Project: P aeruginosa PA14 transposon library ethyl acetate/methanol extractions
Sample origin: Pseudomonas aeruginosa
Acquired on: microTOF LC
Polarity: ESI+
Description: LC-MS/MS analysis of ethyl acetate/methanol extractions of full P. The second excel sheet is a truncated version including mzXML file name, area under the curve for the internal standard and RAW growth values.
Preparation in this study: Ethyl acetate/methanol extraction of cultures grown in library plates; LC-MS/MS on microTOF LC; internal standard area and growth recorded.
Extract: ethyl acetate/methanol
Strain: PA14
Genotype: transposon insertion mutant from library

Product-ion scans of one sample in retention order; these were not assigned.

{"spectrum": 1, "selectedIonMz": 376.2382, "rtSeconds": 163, "data": {"271.145": 8, "263.141": 11, "230.154": 16, "229.156": 100, "217.141": 24, "215.144": 11, "197.103": 9, "183.145": 9, "138.007": 9, "120.083": 53}}

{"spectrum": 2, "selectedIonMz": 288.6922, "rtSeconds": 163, "data": {"251.151": 32, "224.154": 30, "223.154": 65, "179.134": 15, "178.134": 74, "156.108": 13, "116.071": 31, "111.081": 20, "110.076": 100, "93.044": 14}}

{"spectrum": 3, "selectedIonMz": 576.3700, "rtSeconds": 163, "data": {"327.207": 14, "326.208": 32, "251.152": 64, "229.155": 14, "223.158": 69, "212.139": 18, "211.143": 100, "183.150": 48, "178.135": 17, "110.078": 18}}

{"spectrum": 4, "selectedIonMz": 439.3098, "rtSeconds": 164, "data": {"326.206": 19, "229.156": 33, "212.147": 7, "211.146": 92, "184.153": 11, "183.151": 100, "116.073": 13, "98.060": 6, "86.096": 10, "70.066": 10}}

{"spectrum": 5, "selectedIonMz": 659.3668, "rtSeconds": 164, "data": {"491.250": 13, "345.187": 24, "344.184": 100, "316.166": 9, "229.121": 14, "227.104": 41, "217.135": 10, "199.110": 18, "169.098": 30, "141.104": 13}}

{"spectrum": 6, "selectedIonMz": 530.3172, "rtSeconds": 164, "data": {"383.230": 19, "302.147": 7, "286.178": 19, "245.129": 9, "230.160": 13, "229.157": 100, "217.132": 16, "155.083": 22, "127.086": 14, "120.083": 8}}

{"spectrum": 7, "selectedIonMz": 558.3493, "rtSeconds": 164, "data": {"362.203": 4, "361.197": 16, "360.195": 100, "264.145": 11, "263.141": 79, "195.114": 4, "171.151": 7, "126.056": 4, "70.065": 3}}

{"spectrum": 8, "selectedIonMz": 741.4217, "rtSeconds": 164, "data": {"513.289": 22, "512.287": 52, "484.290": 64, "365.218": 43, "337.227": 35, "268.162": 18, "230.115": 100, "217.136": 22, "183.149": 25, "155.084": 27}}

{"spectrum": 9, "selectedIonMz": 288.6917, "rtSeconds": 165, "data": {"252.158": 8, "251.151": 26, "223.158": 76, "181.116": 10, "179.139": 9, "178.137": 77, "172.077": 7, "116.070": 13, "110.073": 100, "95.062": 13}}

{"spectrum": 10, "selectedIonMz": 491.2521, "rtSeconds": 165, "data": {"377.170": 24, "376.172": 61, "360.188": 24, "263.140": 37, "245.130": 100, "230.111": 19, "217.134": 96, "201.111": 49, "120.083": 41, "104.055": 21}}

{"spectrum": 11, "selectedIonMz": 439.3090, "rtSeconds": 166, "data": {"326.209": 28, "324.227": 5, "229.157": 52, "212.148": 9, "211.145": 100, "184.153": 5, "183.150": 89, "116.072": 7, "86.096": 5, "70.066": 12}}

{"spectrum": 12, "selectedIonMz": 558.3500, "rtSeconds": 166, "data": {"361.194": 16, "360.193": 100, "264.144": 13, "263.142": 83, "195.111": 4, "171.151": 6, "126.060": 3}}

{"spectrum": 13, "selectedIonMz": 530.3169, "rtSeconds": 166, "data": {"384.235": 7, "383.229": 11, "302.152": 12, "284.141": 9, "230.160": 16, "229.157": 100, "217.135": 10, "155.081": 24, "127.090": 15, "120.084": 6}}

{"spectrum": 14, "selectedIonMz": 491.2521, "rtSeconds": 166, "data": {"377.162": 22, "376.170": 73, "360.197": 24, "263.143": 35, "245.130": 100, "229.141": 26, "218.138": 33, "217.136": 90, "201.108": 48, "120.081": 33}}

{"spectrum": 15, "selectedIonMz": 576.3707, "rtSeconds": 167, "data": {"326.211": 24, "252.153": 15, "251.152": 74, "224.162": 13, "223.156": 100, "212.146": 27, "211.145": 92, "184.151": 12, "183.150": 69, "110.072": 22}}

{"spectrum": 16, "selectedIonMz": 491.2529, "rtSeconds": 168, "data": {"376.168": 56, "360.196": 23, "328.156": 27, "263.142": 53, "245.125": 59, "229.113": 35, "218.139": 31, "217.131": 100, "201.108": 54, "120.081": 24}}

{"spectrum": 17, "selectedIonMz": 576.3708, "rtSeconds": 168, "data": {"327.215": 14, "326.206": 61, "251.152": 86, "229.158": 17, "223.158": 93, "211.147": 84, "184.151": 25, "183.149": 100, "178.134": 19, "110.072": 16}}

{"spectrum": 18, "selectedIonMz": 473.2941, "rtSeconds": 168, "data": {"263.138": 4, "247.044": 4, "245.129": 7, "230.159": 4, "229.154": 100, "226.126": 5, "217.133": 17, "183.146": 5, "120.084": 12, "70.065": 9}}

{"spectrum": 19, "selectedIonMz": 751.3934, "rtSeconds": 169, "data": {"490.243": 34, "489.235": 100, "461.252": 30, "360.197": 39, "326.175": 39, "263.142": 81, "261.127": 39, "233.127": 24, "166.087": 32, "136.082": 30}}

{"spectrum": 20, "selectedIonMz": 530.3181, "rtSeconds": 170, "data": {"383.230": 9, "286.179": 12, "230.161": 16, "229.158": 100, "217.136": 7, "183.152": 6, "155.084": 28, "127.089": 16, "120.082": 8, "70.066": 7}}

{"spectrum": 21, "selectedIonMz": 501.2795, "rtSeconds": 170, "data": {"337.228": 56, "252.136": 28, "245.133": 20, "230.115": 100, "229.102": 44, "213.093": 26, "184.079": 23, "183.152": 58, "155.085": 49, "70.066": 37}}

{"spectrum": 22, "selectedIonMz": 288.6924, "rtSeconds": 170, "data": {"251.154": 18, "224.158": 11, "223.156": 92, "178.135": 60, "116.074": 27, "110.073": 100, "96.062": 12, "93.044": 20, "83.062": 12, "70.065": 19}}

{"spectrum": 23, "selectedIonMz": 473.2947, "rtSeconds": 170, "data": {"247.049": 5, "246.135": 8, "245.132": 20, "230.164": 15, "229.157": 100, "218.137": 7, "217.136": 57, "183.155": 9, "120.077": 5, "70.067": 22}}

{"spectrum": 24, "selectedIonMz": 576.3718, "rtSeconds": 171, "data": {"461.287": 13, "326.203": 37, "252.161": 10, "251.152": 49, "229.159": 11, "223.158": 61, "212.148": 13, "211.145": 100, "183.155": 37, "110.073": 11}}

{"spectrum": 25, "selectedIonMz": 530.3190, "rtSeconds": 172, "data": {"302.152": 5, "284.141": 5, "230.158": 11, "229.158": 100, "217.135": 5, "183.151": 4, "155.083": 30, "127.089": 19, "120.083": 6, "70.066": 6}}

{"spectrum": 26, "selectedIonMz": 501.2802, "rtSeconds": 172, "data": {"337.225": 35, "301.195": 20, "261.126": 24, "233.133": 20, "230.117": 100, "217.135": 23, "213.088": 38, "183.150": 41, "155.082": 34, "136.077": 34}}

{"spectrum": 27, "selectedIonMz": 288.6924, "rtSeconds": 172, "data": {"251.153": 20, "223.157": 81, "206.136": 9, "178.133": 74, "116.073": 25, "111.075": 12, "110.072": 100, "95.061": 11, "83.060": 9, "70.067": 8}}

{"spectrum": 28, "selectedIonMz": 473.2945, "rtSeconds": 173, "data": {"247.046": 6, "245.132": 6, "230.159": 23, "229.157": 100, "218.137": 6, "217.132": 43, "211.078": 5, "183.157": 8, "155.107": 5, "120.084": 6}}

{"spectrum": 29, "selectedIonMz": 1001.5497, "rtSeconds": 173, "data": {"594.325": 98, "390.186": 22, "365.220": 72, "337.225": 100, "261.127": 28, "252.137": 39, "245.132": 21, "233.130": 38, "230.116": 100, "183.154": 23}}

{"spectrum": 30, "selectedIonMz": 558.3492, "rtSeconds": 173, "data": {"440.206": 10, "361.193": 12, "360.196": 100, "263.141": 73, "245.123": 15, "233.138": 10, "229.155": 13, "213.123": 16, "201.142": 11, "121.085": 10}}
